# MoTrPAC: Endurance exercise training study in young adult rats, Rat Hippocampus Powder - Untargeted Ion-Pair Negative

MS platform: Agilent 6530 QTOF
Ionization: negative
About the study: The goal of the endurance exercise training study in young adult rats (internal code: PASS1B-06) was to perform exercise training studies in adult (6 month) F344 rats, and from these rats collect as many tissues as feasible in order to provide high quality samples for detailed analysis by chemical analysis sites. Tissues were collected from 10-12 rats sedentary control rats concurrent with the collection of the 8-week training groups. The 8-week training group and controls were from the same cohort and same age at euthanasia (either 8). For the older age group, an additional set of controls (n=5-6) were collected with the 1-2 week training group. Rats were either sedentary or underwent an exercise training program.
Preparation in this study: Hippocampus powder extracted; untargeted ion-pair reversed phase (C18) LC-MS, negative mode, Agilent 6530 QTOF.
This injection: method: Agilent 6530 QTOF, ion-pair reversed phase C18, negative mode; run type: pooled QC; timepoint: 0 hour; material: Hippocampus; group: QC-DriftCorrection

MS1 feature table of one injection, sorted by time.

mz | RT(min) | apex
1067.047 | 3.73 | 1.2e3
113.927 | 3.73 | 9.6e2
128.036 | 3.74 | 3.9e3
246.973 | 3.74 | 3.4e3
98.025 | 3.74 | 1.6e3
293.098 | 3.74 | 1.5e3
478.099 | 3.74 | 1.1e3
184.972 | 3.78 | 3.5e3
243.977 | 3.78 | 1.6e3
349.019 | 3.78 | 1.6e3
165.961 | 3.78 | 1.2e3
436.108 | 3.79 | 1.2e3
337.063 | 3.81 | 1.4e3
181.977 | 3.81 | 1.3e3
133.924 | 3.83 | 1.7e3
228.962 | 3.83 | 1.1e3
353.031 | 3.91 | 1.4e3
500.080 | 3.91 | 9.6e2
359.045 | 3.93 | 8.7e2
706.062 | 3.94 | 1.0e3
515.045 | 3.96 | 1.2e3
537.028 | 3.96 | 9.5e2
678.063 | 3.98 | 1.3e3
522.061 | 3.98 | 1.1e3
907.029 | 3.98 | 9.5e2
906.024 | 3.98 | 9.1e2
346.011 | 3.99 | 1.3e3
516.047 | 4.01 | 8.8e2
909.034 | 4.03 | 9.1e2
540.035 | 4.03 | 8.9e2
718.017 | 4.04 | 1.7e3
700.045 | 4.04 | 1.4e3
538.030 | 4.04 | 1.2e3
429.137 | 4.06 | 1.3e3
723.026 | 4.06 | 1.2e3
1079.942 | 4.09 | 1.5e3
722.026 | 4.09 | 1.2e3
216.854 | 4.09 | 1.1e3
199.852 | 4.11 | 1.1e3
158.940 | 4.14 | 3.2e3
415.123 | 4.23 | 1.4e3
125.966 | 4.26 | 3.4e3
100.934 | 4.26 | 2.7e3
144.976 | 4.26 | 1.4e3
322.982 | 4.26 | 1.3e3
622.001 | 4.28 | 1.4e3
117.927 | 4.28 | 1.1e3
141.981 | 4.28 | 9.8e2
229.961 | 4.28 | 8.7e2
317.980 | 4.29 | 1.5e3
320.988 | 4.31 | 1.4e3
436.052 | 4.32 | 3.7e3
318.987 | 4.32 | 1.5e3
133.924 | 4.32 | 1.2e3
442.069 | 4.32 | 1.1e3
165.006 | 4.34 | 1.1e3
1053.026 | 4.34 | 1.1e3
498.174 | 4.41 | 2.0e3
365.136 | 4.44 | 1.2e3
520.158 | 4.44 | 9.6e2
216.854 | 4.52 | 1.4e3
214.952 | 4.52 | 1.0e3
199.852 | 4.64 | 1.9e3
609.096 | 4.66 | 8.8e2
404.063 | 4.67 | 8.9e2
509.123 | 4.67 | 8.7e2
118.925 | 4.69 | 1.4e3
246.075 | 4.69 | 9.7e2
159.940 | 4.71 | 1.0e3
102.976 | 4.72 | 2.0e3
652.180 | 4.72 | 1.1e3
957.971 | 4.74 | 3.4e3
1062.017 | 4.74 | 3.0e3
966.000 | 4.74 | 2.6e3
1155.978 | 4.74 | 2.4e3
805.992 | 4.74 | 1.8e3
1023.981 | 4.74 | 1.8e3
201.958 | 4.74 | 1.4e3
217.003 | 4.74 | 1.3e3
141.017 | 4.76 | 1.4e3
117.929 | 4.79 | 1.0e3
130.945 | 4.81 | 2.1e3
234.977 | 4.82 | 8.7e2
652.177 | 4.84 | 1.4e3
634.153 | 4.84 | 1.3e3
603.040 | 4.84 | 1.1e3
997.187 | 4.86 | 1.4e3
940.001 | 4.86 | 1.1e3
601.037 | 4.86 | 9.8e2
429.030 | 4.86 | 8.7e2
975.207 | 4.87 | 2.4e3
645.091 | 4.87 | 1.5e3
660.052 | 4.87 | 1.1e3
585.071 | 4.87 | 1.1e3
657.946 | 4.87 | 9.7e2
428.027 | 4.92 | 3.3e3
569.104 | 4.92 | 3.1e3
627.019 | 4.94 | 1.1e3
511.953 | 5.01 | 9.7e2
115.921 | 5.04 | 1.3e3
